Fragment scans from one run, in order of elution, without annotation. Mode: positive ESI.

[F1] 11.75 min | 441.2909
intense, over 30%: 405.2496	377.2537	193.1778	349.2274	136.1099	423.3024	321.2298	325.2263	164.0124. moderate, 5 to 30%: 381.2527	347.2098	378.2597	363.2448	350.2268	339.2474	232.1706	406.2548	251.1157	194.1833	387.2451	207.1895	136.0744.

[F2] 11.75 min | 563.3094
intense, over 30%: 561.3200	561.3934	296.2209	252.2310. moderate, 5 to 30%: 310.3040	339.2433	282.2780	245.1470	545.3083	150.0927	215.0777	253.2406	405.2564	327.3411	117.0472	133.0835	351.2480	322.3012	294.1958	251.1121	560.8613	281.1756.

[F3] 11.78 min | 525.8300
intense, over 30%: 505.3389	480.2587	506.3438	481.2690. moderate, 5 to 30%: 507.3533	421.2514	117.0883	487.3341	339.2408	353.2585	488.3347	379.2374	524.3281	508.2550	175.1341	255.1524	489.3518	233.1726	361.2192	482.2627	351.2343	524.0008.

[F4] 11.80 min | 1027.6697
intense, over 30%: 175.1306	233.1730	117.0881	1023.7659	234.1755	1025.7042. moderate, 5 to 30%: 526.2744	1025.7681	160.1387	176.1347	496.8293	1024.7743	581.3336	349.2530	133.0851	567.2487	118.0977	186.1249	1013.3876	520.3017.

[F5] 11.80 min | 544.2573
intense, over 30%: 177.0630	172.0741	343.2018	514.2726. moderate, 5 to 30%: 250.2117	344.2052	339.2448	367.2372	234.1843	355.2033	486.2822	379.2373	210.0803	342.1217	189.0613	209.0702	360.1328	397.2453	368.2387	212.0891	325.1889	343.1277.

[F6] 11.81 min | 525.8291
intense, over 30%: 505.3420	480.2565	507.3487	463.2956	506.3448	421.2510. moderate, 5 to 30%: 133.0806	389.2485	117.0873	353.2562	339.2404	487.3267	233.1720	481.2632	327.2037	255.0545	523.3181	481.3081	352.2350	354.2564	379.2309	351.2352.

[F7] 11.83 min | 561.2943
intense, over 30%: 257.0766	272.1012	503.2590	559.5275	475.2709	559.1269	339.2426	173.0883	225.1093	197.0802	351.2343	273.1109	349.2360	407.1994	258.0824	350.2322	544.2106	177.0912	243.0577	307.2247. moderate, 5 to 30%: 503.3207	365.2379.

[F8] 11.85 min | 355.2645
intense, over 30%: 136.1105	353.2584	339.2397. moderate, 5 to 30%: 207.1940	208.1989	178.1584	150.0903	192.1739	132.0395	195.1039	246.1806	159.0652	196.0468	223.0885	328.1454	153.1267	312.2520	210.2244	301.2495	353.1915	222.0934	260.2054.

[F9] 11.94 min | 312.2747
intense, over 30%: 294.2831	295.2602	193.0963	159.0992	149.0941	149.0532	248.0886	161.1296	98.0531	264.1679	251.1734	233.2240	230.1346	267.1371	235.1604	248.1316	193.1301	149.1325	161.0853	169.1227	200.0175	121.0978.

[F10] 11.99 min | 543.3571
intense, over 30%: 343.1999	175.1322	172.0734	117.0887	177.0625	353.2560	514.2728	541.2886	233.1712	355.1969. moderate, 5 to 30%: 540.2834	522.2657	367.2338	522.3726	339.2329	331.2053	173.0758	209.0667	360.1301	429.2871	543.3607	379.2634.

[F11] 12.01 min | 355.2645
intense, over 30%: 353.2578	136.1092. moderate, 5 to 30%: 339.2408	260.2019	221.2130	150.0888	325.2634	210.2178	162.0904	311.1968	240.1233	293.1804	311.2475	178.1644	110.0956. faint, up to 5%: 215.1800.

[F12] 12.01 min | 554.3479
intense, over 30%: 355.0693	223.0618	356.0720	371.1002. moderate, 5 to 30%: 299.0608	285.0094	357.0690	225.0442	117.0917	224.0633	372.1016	281.0501	266.9980	300.0612	297.0796	373.0861	175.1330	339.2380	286.0063. faint, up to 5%: 301.0589	207.0318	267.9958.

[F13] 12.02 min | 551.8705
intense, over 30%: 355.0680	223.0610	299.0597	371.1009. moderate, 5 to 30%: 285.0101	117.0885	225.0426	281.0514	175.1296	356.0677	233.1716	266.9941	389.2480	339.2427	297.0845	404.2426	300.0611	286.0084	505.3403	224.0618	372.0917. faint, up to 5%: 255.1555.

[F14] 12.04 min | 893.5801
intense, over 30%: 157.1210	889.6711	890.6679.

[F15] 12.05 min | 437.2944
intense, over 30%: 363.2415	421.3170	136.1108	422.3188	351.2469. moderate, 5 to 30%: 419.2740	239.1446	335.2461	381.2544	364.2476	251.1150	207.1913	265.1295	97.0872	377.2613	185.9979	206.1878	339.2399	208.1923	435.2751	279.1505	110.0978.

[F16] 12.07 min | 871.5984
intense, over 30%: 157.1194. moderate, 5 to 30%: 115.0723	99.0810	215.1623	233.1711	158.1249	868.5602	117.0890	869.5771	463.2497	175.1332	339.2384	853.5905	496.3300	505.3356	869.7194	871.6018	563.3736	103.1199	213.1131	312.9834	467.3076.

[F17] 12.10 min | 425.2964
intense, over 30%: 407.3069	339.2426	377.2618	408.3057	405.2523. moderate, 5 to 30%: 423.2625	298.1625	149.0215	207.1952	351.2388	206.1834	160.0742	136.1111	200.1033	378.2418	246.1831	363.2393	227.1226	164.1425	110.0932	378.2674	172.1109.

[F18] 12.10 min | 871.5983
intense, over 30%: 157.1209. moderate, 5 to 30%: 151.0837	871.5908	115.0712	215.1635	117.0892	233.1724	175.1354	307.2607	380.2456	679.4643	505.3332	186.1213	869.7292	116.0844	449.3090	99.0792	291.2179	375.2081	843.5633	574.3719	134.0927.

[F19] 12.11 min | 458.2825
intense, over 30%: 437.3125	455.2820	456.2753	349.2306	207.1950	337.2255	294.2833	340.2407	310.2354	438.3118	363.2443	325.2297	339.2335	420.2863	240.2220. moderate, 5 to 30%: 364.2441	350.2214	441.2835	206.1918	222.2189	306.2064	136.1096.

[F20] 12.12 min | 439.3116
intense, over 30%: 421.3197	422.3219. moderate, 5 to 30%: 136.1091	220.2044	377.2565	206.1879	221.2097	122.0950. faint, up to 5%: 393.3251	207.1958	365.2579	110.0935	150.0892	353.2581	339.2417	239.1158	208.2000	310.2517	234.1874	323.2486	97.0875	351.2425.

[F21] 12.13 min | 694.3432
intense, over 30%: 547.3386	691.4938	692.3615	117.0892. moderate, 5 to 30%: 691.4514	548.3485	170.0201	339.2434	447.2870	124.0782	102.0667	583.3899	277.2116	525.8420	621.4251	133.0800	692.4750	692.5259	438.2868	389.2554	146.0880	307.2572.

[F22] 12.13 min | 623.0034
intense, over 30%: 540.0067	477.9864	558.0185	475.9961. moderate, 5 to 30%: 393.9709	620.4428	455.9881	415.9691	541.0085	619.4401	413.9778	331.9558	621.4319	457.9833	339.2441	329.9546	478.9919	477.3060	351.9624	168.0008	289.9360	373.9619.

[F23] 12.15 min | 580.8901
intense, over 30%: 117.0875	177.0876	233.1708	175.1276	207.0967	186.1222	339.2476. moderate, 5 to 30%: 313.1987	340.2413	579.3572	295.1851	371.2411	545.3639	447.2890	223.1292	353.2535	325.1895	563.3769	389.2509	296.1960	291.2161	282.2802.

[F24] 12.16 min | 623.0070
intense, over 30%: 540.0049	477.9866	558.0145. moderate, 5 to 30%: 393.9698	475.9949	477.3048	541.0087	455.9840	415.9689	413.9762	621.4305	225.1921	289.9425	411.9752	287.9427	125.9860	394.9698	459.2961	309.9517	478.9737	457.9795	620.4506.

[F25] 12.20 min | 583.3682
intense, over 30%: 339.2419	340.2432	356.1374	117.0895. moderate, 5 to 30%: 233.1740	313.2013	389.2508	353.2550	357.1404	175.1299	581.3907	371.2396	424.2014	581.3462	207.1991	429.2812	282.2695	186.1233	581.1271	487.3381	379.2760	291.2116.

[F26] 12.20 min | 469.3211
intense, over 30%: 377.2579	451.3313	136.1088	349.2609	265.1318	221.2101	353.2560	395.2652. moderate, 5 to 30%: 452.3349	339.2415	378.2590	365.2540	308.2906	454.2761	260.2022	97.0861	222.2188	251.1163	239.1097	256.2043	220.2056	375.2425.

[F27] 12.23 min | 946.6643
intense, over 30%: 157.1209. moderate, 5 to 30%: 215.1617	115.0745	117.0892	99.0788	273.2008	158.1244	233.1715	175.1324	309.2288. faint, up to 5%: 274.2093	821.5096	331.2424	929.6805	159.1314	930.6869	583.2452	888.5667	942.8019	146.0938	291.2202	349.2505.

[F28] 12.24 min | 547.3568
intense, over 30%: 177.0859	545.4000. moderate, 5 to 30%: 207.0994	295.1842	178.0903	223.1268	253.1375	545.3419	337.2350	325.1928	367.2392	339.2411	413.2805	291.1070	379.2641	371.2424	224.1308	544.3820	96.0962	177.0212	117.0865. faint, up to 5%: 431.2882.

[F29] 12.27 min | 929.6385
intense, over 30%: 157.1214	117.0890. moderate, 5 to 30%: 115.0738	158.1246	233.1753	175.1291	379.2440	887.5639	215.1540	133.0813	389.2640	926.3068	153.0958	927.7926	505.3340	621.4107	159.1376	279.2282	438.2949	888.5605	563.3795	583.3969.

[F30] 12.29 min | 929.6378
intense, over 30%: 157.1195	115.0735. moderate, 5 to 30%: 215.1608	175.1283	925.7692	926.7899	895.7279	158.1207	888.5538	117.0939	887.5546	795.5497	380.2414	927.7321	331.2473	898.7516	926.6978	146.0954	177.1103	133.0840	233.1773	491.3198.

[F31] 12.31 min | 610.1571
intense, over 30%: 355.0691	299.0606	356.0694. moderate, 5 to 30%: 221.0806	285.0089	239.0939	266.9969	400.9821	281.0478	357.0704	167.0508	300.0604	149.0406	147.0626	418.9987	282.0512	286.0086	301.0574	415.0362	401.9872	240.0941	241.0933.

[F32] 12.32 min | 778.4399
intense, over 30%: 389.2139. moderate, 5 to 30%: 355.0700	659.4388	346.2063	146.0913	177.1118	390.2214	406.2174	357.0690	641.4285	737.5082	102.0682	371.1025	570.3872	124.0771	556.3716	223.0634	318.1740	299.0607	290.1490	133.0815	233.1273.

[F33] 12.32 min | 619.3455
intense, over 30%: 540.0042	477.9870. moderate, 5 to 30%: 558.0139	601.3600	455.9862	475.9974	393.9651	434.2512	415.9673	413.9799	339.2427	351.9606	291.9419	340.2407	617.3395	331.9540	417.2497	602.0336	333.9489	602.3625	353.2604	416.2397.

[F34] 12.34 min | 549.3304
intense, over 30%: 547.3343	534.3334. moderate, 5 to 30%: 391.2324	535.3333	204.0347	177.0848	219.0588	328.1606	259.0970	237.1012	353.2802	136.0675	299.1912	199.0857	162.1005	339.2375	519.2900	546.4047	529.3384	327.1587	260.0948	197.0775.

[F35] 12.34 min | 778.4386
intense, over 30%: 389.2122	355.0674	356.0674	346.2131. moderate, 5 to 30%: 737.5060	102.0682	371.1027	429.0894	659.4388	223.0647	570.3999	359.0286	117.0868	430.0862	447.3015	660.4515	629.4390	175.1271	525.2496	285.0077	339.2445	197.0761.

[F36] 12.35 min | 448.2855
intense, over 30%: 120.0415. moderate, 5 to 30%: 311.2596	121.0475	431.2611	312.2599	265.1862	356.2564	383.2154	339.2567	336.2157	445.3021. faint, up to 5%: 359.3054	430.2943	119.8831	448.2860	188.1068	193.1345	227.1094	357.2576	181.0936	136.0610	215.1918.

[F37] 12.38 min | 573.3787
intense, over 30%: 555.3914	339.2432	239.1187	407.3088	556.3979. moderate, 5 to 30%: 198.0903	349.2300	340.2445	299.1974	536.3276	408.3025	211.1176	207.2035	537.3328	557.4271	206.1940	240.1205	571.4338	351.2410	555.3337	234.1515	570.3687.

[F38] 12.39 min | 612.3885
intense, over 30%: 355.0696	356.0668. moderate, 5 to 30%: 239.0912	357.0656	285.0087	351.2433	175.1303	389.2418	299.0631	281.0524	339.2426	365.2222	221.0799	291.2134	117.0895	233.1776	149.0440	353.2638	400.9778	417.0272	176.0679	593.3398.

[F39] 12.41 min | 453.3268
intense, over 30%: 435.3351	436.3402. moderate, 5 to 30%: 136.1121	379.2766	220.2039	222.2155	437.3358	353.2534	235.2254	407.3481	367.2677	97.0863	405.2841	451.3630	234.2259	260.1994	221.2074	251.1135	391.2633	262.2103	150.0909. faint, up to 5%: 265.1408.

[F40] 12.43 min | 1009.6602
intense, over 30%: 157.1221	1006.7534	1005.7495	215.1607. moderate, 5 to 30%: 175.1322	554.8732	117.0859	115.0763	1008.0280	1007.7409	274.2075	102.0625	133.0850	273.2027	1004.7510	795.5419	158.1238	737.4954.

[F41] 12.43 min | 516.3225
intense, over 30%: 381.2516	495.3179	339.2421	157.1169	451.2896	295.1887	197.0802	371.2299	373.2466	115.0766	487.3240	382.2588. moderate, 5 to 30%: 251.1608	500.2871	323.2224	411.2620	239.1126	513.3674	163.0733	313.2072	429.2899	352.2495.

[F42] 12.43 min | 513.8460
intense, over 30%: 157.1207	381.2523	339.2470	251.1572	451.3018	429.2755. moderate, 5 to 30%: 505.3381	495.8208	215.1612	353.2281	216.1720	469.3281	295.1806	371.2399	382.2646	389.2531	511.2935	369.2597	177.0882	163.0717	273.2061	340.2466.

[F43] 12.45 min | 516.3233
intense, over 30%: 157.1182	381.2534	339.2412	382.2570	371.2466	177.0848	429.2813	495.3158	251.1592. moderate, 5 to 30%: 495.8229	452.2928	369.2610	451.2981	487.3472	430.2793	353.2241	273.1792	340.2434	372.2482	487.3160	354.2755	447.2874.

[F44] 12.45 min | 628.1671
intense, over 30%: 355.0680	299.0596	356.0689	285.0071	223.0609. moderate, 5 to 30%: 225.0420	266.9966	281.0496	359.0248	341.0146	357.0679	371.1016	300.0594	224.0630	207.0299	286.0075	372.1031	267.9945	342.0145	429.0841	283.0467	282.0512.

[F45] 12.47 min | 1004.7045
intense, over 30%: 157.1205. moderate, 5 to 30%: 215.1626	117.0882	99.0795	115.0730	175.1290	233.1706	158.1218	273.2048	216.1633. faint, up to 5%: 159.1326	987.7268	389.2957	961.5829	331.2449	447.2923	291.2144	97.0614	1000.6639	251.1781.

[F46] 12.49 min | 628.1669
intense, over 30%: 355.0697	223.0591	299.0623	356.0703	285.0058	266.9943	281.0473. moderate, 5 to 30%: 341.0112	371.1005	225.0421	300.0624	626.3823	359.0331	389.2528	357.0665	626.0704	224.0625	429.0881	313.1943	102.0696	625.3066	625.4045.

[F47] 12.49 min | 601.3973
intense, over 30%: 175.1308	389.2517	233.1736	339.2386	340.2449	117.0885	516.3406	598.6306	356.1374	505.3289	353.2559	371.2384	599.3865	354.2522	349.2200	313.1957	599.6293	563.3614	437.3064	157.1211	429.2821	580.3444.

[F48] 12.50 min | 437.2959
intense, over 30%: 419.3027. moderate, 5 to 30%: 420.3053	135.1039	218.1858	134.0954	391.3088	148.1100	363.2448	251.1154. faint, up to 5%: 421.3063	220.2036	277.1334	392.3101	219.1927	353.2513	200.1034	362.2323	146.0971	253.1255	235.1192	352.2511	256.1642.

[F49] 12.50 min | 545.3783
intense, over 30%: 177.0859	337.2396. moderate, 5 to 30%: 305.1353	193.1200	193.0091	163.0715	211.2021	516.3424	239.1234	252.2317	396.3071	543.3977	399.2595	434.2418	197.0755	243.0603	178.0851	296.1912	400.2692	182.0511	338.2371	516.8353.

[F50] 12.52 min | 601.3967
intense, over 30%: 101.0568	339.2394	175.1322	505.3420	389.2583	365.2196	115.0727	598.6187	447.2875	584.3301	313.1949	233.1774	599.3322	116.0762	186.1338. moderate, 5 to 30%: 599.6291	251.1817	117.0862	598.4185	547.3500	589.3675	371.2458.

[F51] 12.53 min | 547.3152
intense, over 30%: 545.4047	545.3188. moderate, 5 to 30%: 532.3179	219.0639	305.1358	243.0636	193.0093	325.1446	257.0712	380.3161	518.2971	434.2444	296.2098	369.2510	531.2988	211.2032	197.0809	271.0854	177.0889	396.3123	193.1163	178.0873.

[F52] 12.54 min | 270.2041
intense, over 30%: 225.1572	168.1000. moderate, 5 to 30%: 207.1447	167.1170	140.1031	226.1603	126.0870	226.1413	208.1546	169.0862	224.1229. faint, up to 5%: 112.0746	179.1131	98.0603	212.1327	210.1086	227.1648	120.0802	155.0724	99.0384	149.0648	101.0576.

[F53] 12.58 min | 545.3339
intense, over 30%: 396.3106	296.2206	252.2283. moderate, 5 to 30%: 397.3124	543.3845	297.2219	170.0763	280.2259	398.3187	380.3100	253.2343. faint, up to 5%: 250.2137	305.1357	368.3090	298.2240	278.2121	270.1617	543.3288.

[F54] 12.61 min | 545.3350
intense, over 30%: 396.3085	296.2192	543.3848	252.2296. moderate, 5 to 30%: 397.3116	297.2212	253.2312	170.0781	280.2232. faint, up to 5%: 250.2131	398.3181	368.3142	270.1677	380.3097	278.2127	197.0795.

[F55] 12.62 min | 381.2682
intense, over 30%: 291.1649	336.2254	234.1109	126.0877. moderate, 5 to 30%: 180.1010	225.1554	279.1658	166.0855	206.1142	251.1173	130.0873	263.1377	337.2232	313.2155	236.1282	235.1165	252.1320	277.1495	204.0615	273.1512	318.2284	139.0566.

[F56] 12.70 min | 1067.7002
intense, over 30%: 547.3350	157.1201	548.3378	1063.7882	1064.7960. moderate, 5 to 30%: 215.1641	359.0378	355.0729	175.1293	233.1719	115.0721	158.1210	1062.7893	299.0609	117.0899	216.1637	543.3110	1064.2305	371.0870	548.3917	429.0927	201.1113.

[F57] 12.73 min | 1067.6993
intense, over 30%: 157.1190	1063.7881	355.0584	175.1301	158.1234. moderate, 5 to 30%: 1064.7972	371.0902	429.0928	291.2113	206.1384	1065.3689	179.1402	1062.7632	115.0780	349.2337	1011.6210	166.1314	467.7983	554.8626	723.4705	285.0130	401.2704.

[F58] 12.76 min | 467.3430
intense, over 30%: 449.3511	450.3523. moderate, 5 to 30%: 136.1116	206.1884	437.3513	421.3677	251.1173	246.1905	242.1536	341.2546	207.1910	120.0799	356.2939. faint, up to 5%: 137.1118	178.1558	337.2585	208.2052	228.1320	339.2858	240.1205	351.2412	133.0842.

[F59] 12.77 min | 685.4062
intense, over 30%: 496.2670	680.4552	683.4703	683.4367	447.3018	223.0599	642.9407	641.4389	449.3013	525.3553	133.0987	448.2882	409.2656	256.1574	199.0957	207.0312	124.0761	679.4677	389.1432	681.6957	277.2069	329.1944.

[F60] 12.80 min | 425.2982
intense, over 30%: 339.2421	407.3056	136.1086. moderate, 5 to 30%: 408.3037	207.2006	340.2453	351.2432	246.1864	206.1879	97.0841	378.2386	137.1145	208.1949	110.0987	409.2988	178.1586	150.0934	341.2352	211.1244	423.3150	323.2552	298.1744.

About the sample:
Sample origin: Pseudoalteromonas sp.
MS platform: maXis
Study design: Six Pseudoalteromonas strains from octocorals were genome-sequenced and mined for biosynthetic gene clusters. Crude extracts from monocultures and from antimicrobial interactions with pathogens (S. aureus, E. coli, C. albicans, A. fumigatus) were analysed by LC-MS/MS molecular networking.
Treatment: monoculture (no partner)
Strain: CO133X
Medium: M1 agar
Extract: ethyl acetate
Project: Pseudoalteromonas sp. genome mining.
Keywords: Pseudoalteromonas PKS NRPS
